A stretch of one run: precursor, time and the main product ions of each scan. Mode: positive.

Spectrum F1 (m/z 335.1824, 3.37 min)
{"data": [[335.182, 100], [333.164, 9], [277.163, 8], [299.165, 8], [209.118, 7], [86.098, 7], [221.081, 6], [99.047, 6], [179.110, 6], [153.087, 6]]}

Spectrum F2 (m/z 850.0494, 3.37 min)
{"data": [[808.009, 100], [850.047, 35], [675.978, 23], [809.019, 16], [299.929, 11], [463.184, 11], [249.103, 10], [459.160, 10], [93.071, 10], [655.971, 10]]}

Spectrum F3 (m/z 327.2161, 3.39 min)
{"data": [[309.108, 100], [175.109, 79], [99.080, 77], [161.096, 77], [97.060, 71], [91.057, 70], [309.203, 64], [291.104, 62], [310.210, 60], [133.101, 59]]}

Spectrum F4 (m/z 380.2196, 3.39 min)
{"data": [[103.077, 100], [89.060, 80], [147.102, 67], [143.106, 55], [116.063, 50], [177.050, 49], [223.126, 48], [199.124, 45], [165.090, 43], [204.100, 42]]}

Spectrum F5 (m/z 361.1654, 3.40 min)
{"data": [[163.079, 100], [361.168, 84], [345.188, 81], [307.190, 70], [184.065, 68], [167.071, 60], [201.113, 59], [149.098, 57], [177.093, 54], [325.195, 53]]}

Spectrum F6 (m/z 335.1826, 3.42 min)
{"data": [[335.180, 100], [137.061, 14], [81.074, 12], [181.051, 11], [157.088, 10], [163.077, 9], [133.081, 8], [207.042, 8], [234.163, 8], [194.074, 7]]}

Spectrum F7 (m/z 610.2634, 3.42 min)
{"data": [[445.181, 100], [293.140, 62], [294.143, 27], [275.126, 25], [181.046, 25], [351.216, 25], [257.114, 21], [167.087, 20], [417.161, 17], [446.192, 17]]}

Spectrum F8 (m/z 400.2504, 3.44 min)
{"data": [[103.077, 100], [133.086, 65], [177.111, 52], [221.134, 48], [89.058, 40], [147.103, 32], [183.099, 29], [108.078, 29], [271.146, 29], [398.242, 29]]}

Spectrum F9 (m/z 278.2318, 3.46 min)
{"data": [[278.230, 100], [186.188, 14], [223.068, 9], [217.152, 8], [149.019, 7], [233.172, 7], [159.073, 7], [225.091, 7], [183.075, 6], [213.090, 5]]}

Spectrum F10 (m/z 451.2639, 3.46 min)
{"data": [[451.265, 100], [449.245, 21], [433.266, 14], [449.207, 14], [433.164, 13], [193.085, 9], [189.121, 9], [293.127, 8], [309.179, 8], [441.185, 8]]}

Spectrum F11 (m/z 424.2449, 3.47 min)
{"data": [[103.075, 100], [133.085, 54], [177.112, 49], [89.060, 37], [147.104, 23], [217.104, 11], [134.091, 10], [347.174, 10], [323.200, 9], [221.141, 8]]}

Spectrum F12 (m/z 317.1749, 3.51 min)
{"data": [[107.048, 100], [187.115, 55], [149.058, 45], [110.071, 35], [101.062, 34], [133.062, 33], [108.051, 27], [163.111, 27], [115.036, 26], [125.058, 25]]}

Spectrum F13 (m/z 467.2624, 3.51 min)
{"data": [[467.257, 100], [465.247, 34], [133.083, 28], [447.248, 20], [103.078, 15], [449.250, 11], [265.135, 10], [205.089, 9], [283.174, 9], [119.091, 8]]}

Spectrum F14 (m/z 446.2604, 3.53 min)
{"data": [[103.076, 100], [133.085, 47], [147.100, 28], [89.059, 28], [177.116, 25], [429.216, 19], [209.145, 19], [221.140, 18], [265.103, 11], [151.083, 11]]}

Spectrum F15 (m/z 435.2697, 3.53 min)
{"data": [[435.274, 100], [103.075, 66], [133.084, 61], [433.250, 57], [433.227, 40], [177.113, 30], [222.141, 28], [417.268, 28], [149.058, 27], [263.151, 25]]}

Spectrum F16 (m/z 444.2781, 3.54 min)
{"data": [[103.077, 100], [133.084, 87], [241.111, 64], [177.121, 58], [391.216, 52], [239.138, 48], [170.127, 46], [381.179, 44], [276.151, 43], [377.116, 42]]}

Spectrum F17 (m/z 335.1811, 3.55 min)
{"data": [[335.181, 100], [333.161, 20], [176.076, 12], [154.064, 11], [183.103, 9], [145.048, 9], [172.167, 9], [319.235, 9], [319.191, 9], [99.079, 8]]}

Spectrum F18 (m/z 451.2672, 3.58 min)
{"data": [[451.267, 100], [449.243, 17], [435.270, 8], [433.240, 7], [329.112, 5], [301.106, 5], [434.261, 5], [181.052, 4], [249.110, 4], [325.176, 4]]}

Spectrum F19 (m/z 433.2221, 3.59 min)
{"data": [[307.170, 100], [361.179, 41], [308.171, 24], [99.044, 24], [349.179, 19], [188.113, 19], [187.112, 18], [431.200, 18], [227.129, 17], [173.062, 15]]}

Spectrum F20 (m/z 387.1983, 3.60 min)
{"data": [[387.200, 100], [351.217, 30], [243.128, 27], [353.221, 27], [181.120, 25], [193.119, 23], [357.137, 23], [211.132, 19], [133.088, 19], [230.143, 16]]}

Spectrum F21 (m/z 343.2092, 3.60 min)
{"data": [[163.076, 100], [307.195, 34], [181.057, 29], [309.205, 29], [137.058, 27], [291.190, 20], [327.223, 20], [199.062, 19], [221.151, 17], [127.118, 15]]}

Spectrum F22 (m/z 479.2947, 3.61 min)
{"data": [[133.086, 100], [103.075, 77], [147.102, 45], [89.062, 33], [283.171, 33], [477.253, 24], [441.152, 22], [177.112, 22], [104.081, 16], [186.123, 15]]}

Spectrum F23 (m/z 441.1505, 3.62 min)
{"data": [[441.151, 100], [439.232, 26], [439.267, 25], [133.088, 17], [439.312, 15], [439.197, 14], [210.120, 12], [296.169, 12], [270.072, 11], [277.939, 11]]}

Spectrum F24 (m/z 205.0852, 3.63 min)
{"data": [[173.060, 100], [205.083, 54], [190.063, 36], [117.074, 33], [145.065, 20], [155.056, 19], [95.084, 13], [174.065, 12], [180.031, 11], [161.058, 11]]}

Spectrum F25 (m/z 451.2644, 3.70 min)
{"data": [[451.268, 100], [449.255, 22], [133.084, 15], [435.269, 13], [449.210, 10], [225.109, 7], [165.128, 6], [335.185, 6], [221.131, 5], [251.126, 5]]}

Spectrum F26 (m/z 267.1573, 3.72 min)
{"data": [[267.156, 100], [147.118, 15], [189.120, 15], [249.155, 11], [137.131, 11], [193.126, 11], [213.138, 9], [249.190, 8], [207.095, 7], [197.136, 7]]}

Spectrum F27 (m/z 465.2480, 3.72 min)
{"data": [[465.246, 100], [463.255, 24], [133.087, 23], [183.104, 18], [177.113, 16], [155.110, 15], [189.126, 15], [221.135, 14], [209.075, 13], [420.281, 12]]}

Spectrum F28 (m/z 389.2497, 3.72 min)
{"data": [[389.247, 100], [177.111, 22], [183.111, 11], [373.166, 10], [227.137, 9], [167.072, 9], [261.064, 9], [177.051, 8], [181.119, 8], [194.063, 8]]}

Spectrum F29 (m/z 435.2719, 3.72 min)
{"data": [[435.272, 100], [433.247, 20], [223.098, 18], [375.217, 15], [182.098, 14], [181.046, 12], [110.103, 12], [355.139, 11], [167.106, 10], [417.175, 10]]}

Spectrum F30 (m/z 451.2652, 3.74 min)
{"data": [[451.266, 100], [449.251, 37], [335.188, 11], [431.219, 10], [167.071, 9], [413.200, 9], [167.117, 7], [229.162, 7], [162.102, 7], [226.103, 7]]}

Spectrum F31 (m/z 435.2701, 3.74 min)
{"data": [[435.271, 100], [433.222, 28], [139.050, 25], [403.133, 23], [417.250, 23], [187.021, 21], [375.211, 19], [399.253, 18], [377.187, 18], [103.071, 17]]}

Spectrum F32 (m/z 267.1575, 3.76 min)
{"data": [[267.158, 100], [265.180, 14], [155.036, 11], [215.144, 11], [184.071, 11], [111.084, 10], [195.108, 10], [189.136, 10], [173.100, 10], [224.074, 9]]}

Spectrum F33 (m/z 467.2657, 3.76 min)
{"data": [[467.264, 100], [465.243, 62], [465.284, 31], [237.109, 29], [99.044, 17], [219.100, 15], [431.262, 15], [447.232, 14], [93.068, 14], [215.125, 13]]}

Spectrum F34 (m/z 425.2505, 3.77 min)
{"data": [[425.247, 100], [423.273, 88], [423.241, 58], [177.055, 54], [423.197, 40], [275.126, 36], [293.180, 36], [109.061, 34], [151.114, 30], [235.101, 30]]}

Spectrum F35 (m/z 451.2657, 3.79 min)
{"data": [[451.266, 100], [449.249, 20], [143.106, 7], [159.114, 6], [289.146, 6], [251.120, 6], [223.137, 6], [405.204, 5], [207.101, 5], [415.229, 5]]}

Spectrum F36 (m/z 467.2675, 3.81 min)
{"data": [[467.271, 100], [465.256, 74], [265.139, 21], [465.205, 19], [139.047, 16], [223.135, 15], [177.116, 14], [139.081, 13], [183.105, 13], [267.157, 12]]}

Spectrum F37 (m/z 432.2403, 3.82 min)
{"data": [[432.240, 100], [221.134, 43], [430.277, 35], [258.121, 32], [239.144, 31], [279.231, 29], [304.121, 28], [281.145, 26], [288.121, 25], [185.021, 24]]}

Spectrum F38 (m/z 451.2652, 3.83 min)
{"data": [[451.266, 100], [449.254, 46], [245.136, 15], [277.141, 11], [227.122, 10], [191.107, 8], [416.278, 8], [239.139, 8], [387.265, 8], [433.257, 8]]}

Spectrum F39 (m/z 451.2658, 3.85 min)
{"data": [[451.267, 100], [449.250, 46], [335.177, 14], [251.125, 12], [319.194, 11], [185.084, 11], [431.240, 10], [207.061, 10], [393.226, 10], [177.111, 9]]}

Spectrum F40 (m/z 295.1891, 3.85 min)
{"data": [[209.120, 100], [295.186, 55], [293.209, 53], [277.181, 46], [293.171, 32], [163.110, 28], [149.101, 25], [234.071, 21], [191.107, 19], [171.109, 18]]}

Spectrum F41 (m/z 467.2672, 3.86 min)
{"data": [[465.263, 100], [267.158, 36], [183.101, 32], [222.122, 26], [349.238, 26], [251.126, 25], [184.107, 24], [139.048, 22], [224.101, 22], [449.249, 22]]}

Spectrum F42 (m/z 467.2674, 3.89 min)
{"data": [[467.270, 100], [465.245, 26], [265.146, 21], [252.126, 9], [431.241, 9], [227.124, 8], [251.124, 8], [449.261, 7], [267.159, 7], [212.077, 6]]}

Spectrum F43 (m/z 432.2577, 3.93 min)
{"data": [[414.250, 100], [170.116, 76], [245.138, 49], [99.048, 42], [432.256, 42], [159.093, 36], [417.250, 34], [171.120, 30], [244.153, 29], [227.126, 27]]}

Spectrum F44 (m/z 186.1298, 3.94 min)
{"data": [[186.129, 100], [163.115, 73], [181.120, 48], [142.995, 29], [97.100, 22], [181.956, 22], [164.120, 22], [127.094, 21], [95.081, 15], [145.099, 6]]}

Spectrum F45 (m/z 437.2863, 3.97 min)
{"data": [[437.286, 100], [435.234, 12], [435.262, 11], [419.274, 8], [97.067, 3], [341.208, 3], [434.265, 2], [291.102, 2], [149.058, 2], [267.158, 2]]}

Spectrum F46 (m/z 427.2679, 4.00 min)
{"data": [[427.265, 100], [324.135, 21], [83.050, 20], [165.094, 19], [121.099, 17], [425.222, 16], [209.116, 16], [311.186, 14], [172.051, 14], [309.096, 13]]}

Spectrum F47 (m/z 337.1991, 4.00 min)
{"data": [[337.197, 100], [174.083, 5], [317.174, 5], [308.173, 5], [99.045, 5], [255.170, 5], [299.187, 5], [169.098, 4], [335.214, 4], [206.130, 4]]}

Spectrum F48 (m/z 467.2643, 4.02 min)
{"data": [[467.271, 100], [251.126, 36], [449.258, 24], [293.141, 22], [465.249, 21], [233.119, 15], [465.281, 13], [121.039, 11], [208.130, 10], [99.082, 9]]}

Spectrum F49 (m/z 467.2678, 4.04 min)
{"data": [[467.273, 100], [251.124, 20], [449.261, 12], [465.245, 9], [209.113, 5], [121.039, 5], [233.114, 4], [121.069, 4], [243.134, 4], [293.141, 4]]}

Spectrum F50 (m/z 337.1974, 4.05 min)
{"data": [[337.199, 100], [227.132, 14], [335.215, 12], [189.117, 12], [323.249, 12], [319.158, 12], [203.148, 11], [95.084, 11], [179.104, 11], [311.056, 10]]}

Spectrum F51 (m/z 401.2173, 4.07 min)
{"data": [[401.215, 100], [213.109, 29], [227.138, 21], [399.205, 19], [189.116, 13], [381.199, 11], [179.070, 11], [246.141, 10], [184.071, 10], [228.102, 10]]}

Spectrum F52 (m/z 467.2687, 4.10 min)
{"data": [[467.271, 100], [449.266, 22], [465.238, 19], [121.041, 8], [251.129, 7], [431.255, 7], [252.134, 6], [99.082, 6], [447.239, 6], [233.107, 5]]}

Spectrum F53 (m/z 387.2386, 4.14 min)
{"data": [[387.234, 100], [162.067, 27], [369.134, 25], [189.115, 25], [181.052, 25], [254.172, 21], [167.072, 21], [215.144, 20], [133.103, 20], [385.266, 20]]}

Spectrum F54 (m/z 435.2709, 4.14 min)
{"data": [[435.270, 100], [433.257, 16], [319.152, 11], [377.225, 9], [250.145, 5], [155.079, 5], [163.077, 5], [165.059, 4], [417.257, 4], [221.082, 4]]}

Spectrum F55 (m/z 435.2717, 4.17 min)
{"data": [[435.269, 100], [433.258, 14], [163.077, 9], [433.225, 8], [319.150, 6], [195.065, 6], [419.251, 5], [167.072, 5], [417.343, 5], [155.076, 4]]}

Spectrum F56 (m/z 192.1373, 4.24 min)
{"data": [[192.140, 100], [161.054, 34], [119.047, 26], [175.145, 21], [135.121, 14], [99.084, 13], [167.980, 13], [123.124, 12], [163.067, 12], [91.055, 11]]}

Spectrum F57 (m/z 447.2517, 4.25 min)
{"data": [[447.245, 100], [429.250, 53], [393.260, 53], [187.066, 32], [199.135, 32], [241.157, 30], [246.145, 28], [430.250, 27], [411.245, 27], [109.102, 26]]}

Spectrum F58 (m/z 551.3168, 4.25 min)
{"data": [[551.319, 100], [549.298, 61], [267.126, 19], [549.366, 19], [309.169, 17], [177.108, 17], [185.078, 16], [267.160, 16], [477.252, 16], [245.142, 14]]}

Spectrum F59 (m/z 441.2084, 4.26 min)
{"data": [[441.210, 100], [439.277, 14], [153.096, 11], [179.040, 11], [405.236, 10], [123.075, 9], [169.128, 9], [168.072, 9], [239.131, 9], [143.098, 9]]}

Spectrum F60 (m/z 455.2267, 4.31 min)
{"data": [[239.126, 100], [455.227, 48], [240.131, 17], [241.135, 4], [453.249, 4], [267.117, 4], [211.094, 3], [335.145, 3], [270.179, 3], [453.210, 2]]}

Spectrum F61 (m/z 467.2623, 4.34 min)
{"data": [[465.273, 100], [207.096, 27], [440.181, 24], [189.076, 21], [350.226, 20], [95.083, 20], [133.086, 20], [309.161, 19], [333.201, 19], [153.063, 19]]}

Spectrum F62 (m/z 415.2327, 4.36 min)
{"data": [[415.233, 100], [378.229, 19], [183.101, 19], [167.067, 19], [197.117, 19], [312.280, 16], [191.067, 15], [413.235, 14], [397.270, 14], [175.152, 13]]}

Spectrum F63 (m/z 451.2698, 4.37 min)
{"data": [[449.250, 100], [415.232, 29], [449.209, 24], [221.115, 16], [167.071, 14], [248.090, 13], [270.085, 13], [433.244, 13], [137.060, 13], [267.165, 13]]}

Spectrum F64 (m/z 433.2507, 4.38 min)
{"data": [[433.257, 100], [431.226, 32], [229.149, 22], [223.134, 18], [92.063, 18], [295.219, 17], [177.131, 16], [347.222, 15], [95.056, 15], [237.150, 15]]}

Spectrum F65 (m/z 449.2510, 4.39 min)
{"data": [[449.250, 100], [249.143, 31], [447.236, 30], [447.289, 24], [307.149, 22], [99.042, 20], [333.174, 18], [447.399, 17], [223.128, 16], [391.181, 15]]}

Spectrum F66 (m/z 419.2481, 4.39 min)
{"data": [[417.225, 100], [195.138, 92], [314.269, 85], [217.140, 74], [191.069, 70], [227.129, 69], [204.143, 59], [401.258, 58], [97.095, 58], [115.072, 57]]}

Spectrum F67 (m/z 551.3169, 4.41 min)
{"data": [[551.323, 100], [549.312, 58], [184.073, 48], [209.151, 17], [190.120, 15], [155.101, 13], [177.108, 12], [335.191, 12], [359.156, 11], [549.209, 11]]}

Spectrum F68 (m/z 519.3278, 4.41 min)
{"data": [[519.328, 100], [517.314, 45], [503.347, 18], [95.086, 17], [502.322, 17], [174.089, 15], [213.150, 15], [299.166, 13], [144.112, 13], [208.099, 13]]}

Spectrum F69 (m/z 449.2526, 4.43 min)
{"data": [[449.248, 100], [83.049, 34], [447.232, 33], [447.265, 29], [351.202, 15], [161.095, 15], [432.279, 14], [118.087, 13], [193.123, 13], [223.090, 12]]}

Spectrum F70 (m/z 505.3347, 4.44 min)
{"data": [[505.328, 100], [503.300, 17], [503.238, 12], [245.145, 10], [469.239, 10], [351.172, 9], [223.091, 9], [260.172, 9], [203.109, 8], [261.045, 8]]}

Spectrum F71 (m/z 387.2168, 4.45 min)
{"data": [[387.218, 100], [323.218, 16], [372.196, 12], [155.074, 9], [191.063, 9], [183.093, 9], [95.057, 8], [273.179, 8], [153.091, 7], [251.127, 7]]}

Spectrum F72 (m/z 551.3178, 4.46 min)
{"data": [[551.315, 100], [549.302, 63], [89.060, 28], [335.182, 17], [485.304, 16], [161.097, 14], [191.102, 14], [344.273, 14], [127.116, 13], [188.100, 12]]}

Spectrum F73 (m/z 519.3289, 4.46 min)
{"data": [[519.332, 100], [517.307, 56], [99.047, 17], [239.129, 16], [419.244, 15], [165.091, 14], [169.090, 13], [245.146, 13], [163.087, 13], [220.136, 11]]}

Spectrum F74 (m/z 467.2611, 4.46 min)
{"data": [[465.243, 100], [137.063, 32], [123.039, 29], [267.132, 29], [167.091, 28], [396.307, 28], [197.080, 27], [447.263, 27], [340.130, 25], [251.128, 24]]}

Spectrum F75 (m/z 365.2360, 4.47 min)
{"data": [[347.223, 100], [273.188, 92], [365.231, 52], [363.206, 43], [274.187, 39], [209.119, 36], [247.097, 21], [348.231, 21], [255.095, 20], [173.119, 18]]}

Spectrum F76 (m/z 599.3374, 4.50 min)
{"data": [[311.164, 100], [183.114, 12], [159.115, 12], [313.164, 12], [181.042, 11], [243.162, 11], [303.090, 11], [312.156, 10], [337.102, 10], [87.039, 9]]}

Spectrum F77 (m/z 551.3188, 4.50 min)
{"data": [[549.306, 100], [551.326, 92], [335.185, 36], [350.197, 34], [290.203, 24], [312.168, 21], [475.267, 21], [245.136, 20], [193.127, 19], [549.378, 19]]}

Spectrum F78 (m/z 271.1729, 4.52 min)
{"data": [[271.173, 100], [189.160, 12], [253.178, 10], [229.209, 9], [111.120, 8], [154.094, 7], [251.205, 6], [81.070, 6], [235.166, 6], [161.105, 5]]}

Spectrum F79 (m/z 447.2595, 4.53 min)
{"data": [[241.144, 100], [429.254, 91], [245.141, 51], [259.158, 37], [445.252, 30], [411.233, 27], [151.115, 24], [110.069, 24], [119.088, 22], [412.264, 22]]}

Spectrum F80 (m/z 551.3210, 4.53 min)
{"data": [[551.321, 100], [549.311, 89], [133.088, 63], [549.384, 58], [307.152, 51], [193.124, 45], [163.111, 42], [270.125, 39], [139.110, 35], [291.150, 35]]}

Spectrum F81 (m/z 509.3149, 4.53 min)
{"data": [[507.306, 100], [167.065, 87], [507.274, 65], [435.267, 62], [167.104, 59], [127.078, 57], [157.098, 54], [235.133, 53], [87.045, 44], [178.127, 44]]}

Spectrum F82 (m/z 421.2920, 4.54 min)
{"data": [[421.291, 100], [419.276, 21], [419.252, 15], [404.286, 9], [403.281, 9], [203.073, 5], [93.075, 5], [231.151, 5], [314.173, 4], [186.061, 4]]}

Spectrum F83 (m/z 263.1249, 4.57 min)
{"data": [[263.122, 100], [244.184, 10], [177.162, 8], [245.172, 8], [155.085, 8], [261.106, 8], [201.135, 7], [207.099, 7], [203.152, 6], [257.130, 6]]}

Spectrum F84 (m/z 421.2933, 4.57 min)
{"data": [[421.294, 100], [419.270, 35], [419.241, 34], [233.113, 12], [419.315, 11], [170.116, 11], [261.125, 11], [369.277, 10], [95.049, 10], [185.045, 9]]}

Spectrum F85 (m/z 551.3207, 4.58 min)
{"data": [[549.302, 100], [551.318, 97], [143.108, 30], [249.153, 29], [549.368, 27], [125.096, 24], [349.188, 24], [526.982, 23], [205.092, 21], [363.218, 18]]}

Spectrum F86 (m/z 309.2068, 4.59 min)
{"data": [[291.193, 100], [307.191, 89], [273.191, 77], [99.081, 53], [189.113, 30], [268.159, 30], [173.130, 27], [127.104, 27], [193.116, 26], [271.205, 26]]}

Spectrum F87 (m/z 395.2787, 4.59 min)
{"data": [[377.262, 100], [393.244, 99], [221.152, 92], [165.127, 70], [111.086, 61], [191.110, 58], [277.208, 57], [153.128, 56], [235.127, 55], [295.227, 53]]}

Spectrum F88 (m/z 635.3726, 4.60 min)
{"data": [[635.375, 100], [633.357, 50], [143.105, 28], [253.146, 28], [85.065, 27], [633.294, 27], [599.343, 27], [391.236, 26], [632.402, 23], [174.099, 19]]}

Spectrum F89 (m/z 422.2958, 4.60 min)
{"data": [[240.234, 100], [233.112, 36], [420.293, 25], [420.250, 22], [107.087, 17], [257.184, 16], [239.138, 15], [125.095, 15], [407.340, 14], [195.098, 14]]}

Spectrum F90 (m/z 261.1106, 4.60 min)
{"data": [[261.112, 100], [94.074, 13], [187.143, 10], [177.162, 7], [207.139, 7], [171.113, 7], [241.192, 6], [237.765, 3]]}

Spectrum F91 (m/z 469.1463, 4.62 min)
{"data": [[469.151, 100], [467.258, 17], [333.171, 14], [427.199, 14], [240.228, 14], [163.070, 12], [390.202, 12], [149.096, 12], [137.061, 12], [220.146, 12]]}

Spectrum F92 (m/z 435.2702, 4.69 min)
{"data": [[435.269, 100], [433.255, 22], [231.126, 8], [433.210, 7], [417.279, 6], [250.187, 4], [261.170, 4], [99.079, 4], [225.156, 4], [220.146, 4]]}

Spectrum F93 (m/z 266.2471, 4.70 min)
{"data": [[266.247, 100], [169.082, 16], [138.982, 14], [187.109, 13], [167.099, 13], [109.024, 11], [184.076, 10], [207.101, 10], [240.123, 10], [236.233, 9]]}

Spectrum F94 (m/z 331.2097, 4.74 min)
{"data": [[189.112, 100], [313.195, 33], [331.207, 18], [185.113, 18], [81.069, 18], [173.132, 18], [149.064, 16], [172.109, 15], [143.106, 15], [125.099, 15]]}

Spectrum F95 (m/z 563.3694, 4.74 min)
{"data": [[563.375, 100], [371.151, 17], [561.331, 13], [561.282, 8], [97.102, 7], [403.206, 6], [527.330, 6], [385.168, 6], [169.116, 6], [317.207, 5]]}

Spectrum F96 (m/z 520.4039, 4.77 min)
{"data": [[273.189, 100], [291.199, 71], [292.204, 24], [230.212, 14], [302.168, 9], [239.160, 9], [405.222, 9], [293.207, 8], [99.047, 8], [143.073, 7]]}

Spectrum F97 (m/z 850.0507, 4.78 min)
{"data": [[808.003, 100], [850.046, 36], [809.005, 16], [675.982, 10], [655.980, 6], [563.970, 5], [319.935, 4], [245.152, 3], [227.001, 3], [247.930, 3]]}

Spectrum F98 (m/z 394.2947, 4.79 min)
{"data": [[394.295, 100], [85.068, 16], [377.273, 15], [351.156, 14], [376.256, 11], [214.147, 11], [189.093, 10], [143.108, 9], [93.071, 9], [107.066, 9]]}

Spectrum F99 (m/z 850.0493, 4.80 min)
{"data": [[808.002, 100], [850.045, 25], [809.005, 14], [675.973, 10], [543.956, 5], [563.972, 4], [391.929, 4], [245.940, 3], [695.970, 3], [319.942, 3]]}

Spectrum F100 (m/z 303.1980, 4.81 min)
{"data": [[240.232, 100], [241.232, 53], [301.285, 48], [285.188, 41], [111.045, 9], [303.202, 8], [171.148, 7], [187.149, 6], [122.106, 6], [283.160, 5]]}

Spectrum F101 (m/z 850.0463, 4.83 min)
{"data": [[808.000, 100], [850.052, 56], [675.976, 23], [809.009, 15], [543.961, 7], [155.000, 7], [240.227, 6], [656.030, 6], [268.933, 6], [655.975, 6]]}

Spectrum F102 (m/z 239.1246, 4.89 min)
{"data": [[239.122, 100], [107.085, 21], [163.070, 18], [203.178, 14], [99.078, 14], [111.120, 13], [144.979, 12], [221.116, 12], [105.036, 10], [138.095, 10]]}

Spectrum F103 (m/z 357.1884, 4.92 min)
{"data": [[357.188, 100], [254.251, 17], [157.086, 4], [279.200, 4], [213.159, 4], [287.278, 4], [355.235, 3], [341.248, 3], [189.119, 3], [195.138, 3]]}

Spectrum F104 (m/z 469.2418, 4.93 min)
{"data": [[469.240, 100], [143.105, 25], [227.127, 21], [111.078, 19], [295.191, 18], [451.300, 18], [225.149, 14], [171.138, 14], [433.263, 13], [143.082, 13]]}

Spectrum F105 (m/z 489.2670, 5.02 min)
{"data": [[489.263, 100], [487.336, 12], [163.043, 10], [187.136, 9], [229.140, 9], [277.173, 9], [487.301, 9], [135.113, 8], [164.047, 8], [192.143, 8]]}

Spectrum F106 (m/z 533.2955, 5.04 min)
{"data": [[533.294, 100], [531.287, 10], [321.149, 5], [531.331, 5], [531.369, 5], [377.203, 5], [181.127, 5], [289.190, 5], [475.291, 4], [291.159, 4]]}

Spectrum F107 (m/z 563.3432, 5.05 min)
{"data": [[563.349, 100], [561.340, 46], [560.330, 24], [111.080, 23], [109.067, 23], [291.192, 17], [476.296, 15], [489.286, 14], [149.094, 14], [351.178, 14]]}

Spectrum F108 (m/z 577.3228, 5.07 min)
{"data": [[577.327, 100], [575.322, 20], [333.202, 13], [575.367, 10], [155.107, 7], [519.310, 7], [575.271, 7], [188.114, 7], [361.191, 7], [556.294, 7]]}

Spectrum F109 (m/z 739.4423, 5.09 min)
{"data": [[739.440, 100], [737.396, 14], [381.261, 11], [306.137, 10], [175.110, 9], [177.061, 8], [299.196, 7], [184.077, 7], [721.166, 6], [171.134, 6]]}

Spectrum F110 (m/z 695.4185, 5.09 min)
{"data": [[693.399, 100], [339.194, 81], [695.409, 70], [469.244, 51], [122.075, 44], [382.271, 44], [317.211, 39], [209.153, 39], [181.090, 36], [318.174, 36]]}

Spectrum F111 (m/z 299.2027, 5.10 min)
{"data": [[299.204, 100], [121.100, 23], [107.086, 19], [86.068, 14], [257.243, 12], [281.207, 11], [177.160, 10], [239.228, 10], [265.178, 9], [123.122, 9]]}

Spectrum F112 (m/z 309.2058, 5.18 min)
{"data": [[291.200, 100], [309.201, 54], [307.196, 36], [273.179, 34], [171.010, 31], [293.206, 30], [225.105, 30], [91.057, 28], [147.113, 27], [108.092, 27]]}

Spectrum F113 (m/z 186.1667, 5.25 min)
{"data": [[186.168, 100], [170.154, 30], [156.142, 21], [142.122, 18], [154.122, 16], [167.107, 15], [128.109, 13], [182.152, 10], [184.165, 7], [168.135, 7]]}

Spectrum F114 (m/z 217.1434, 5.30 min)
{"data": [[217.146, 100], [83.045, 27], [189.111, 25], [159.089, 21], [107.081, 20], [174.134, 20], [102.062, 19], [155.140, 18], [93.068, 17], [97.100, 14]]}

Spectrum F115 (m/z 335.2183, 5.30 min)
{"data": [[335.218, 100], [294.147, 8], [183.123, 8], [316.138, 8], [209.125, 7], [275.167, 7], [184.072, 6], [151.073, 6], [95.061, 6], [116.079, 6]]}

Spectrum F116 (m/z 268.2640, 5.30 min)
{"data": [[251.168, 100], [98.982, 95], [251.195, 72], [181.164, 67], [125.134, 59], [111.116, 58], [229.217, 56], [193.159, 55], [253.216, 51], [165.018, 49]]}

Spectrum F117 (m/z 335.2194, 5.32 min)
{"data": [[335.217, 100], [209.126, 33], [204.147, 24], [99.044, 23], [171.080, 21], [133.100, 20], [289.105, 19], [190.122, 18], [203.103, 18], [315.140, 17]]}

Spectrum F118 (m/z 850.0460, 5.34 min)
{"data": [[808.003, 100], [850.047, 47], [675.980, 19], [809.008, 16], [299.166, 15], [543.958, 6], [583.976, 5], [810.013, 5], [563.966, 5], [246.923, 4]]}

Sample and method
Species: Homo sapiens
Mass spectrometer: maXis
Preparation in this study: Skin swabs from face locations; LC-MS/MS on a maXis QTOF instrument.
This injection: material: facial skin swab; time: day 1, 8 hours after first use; treatment: Colgate facial cleanser
Study: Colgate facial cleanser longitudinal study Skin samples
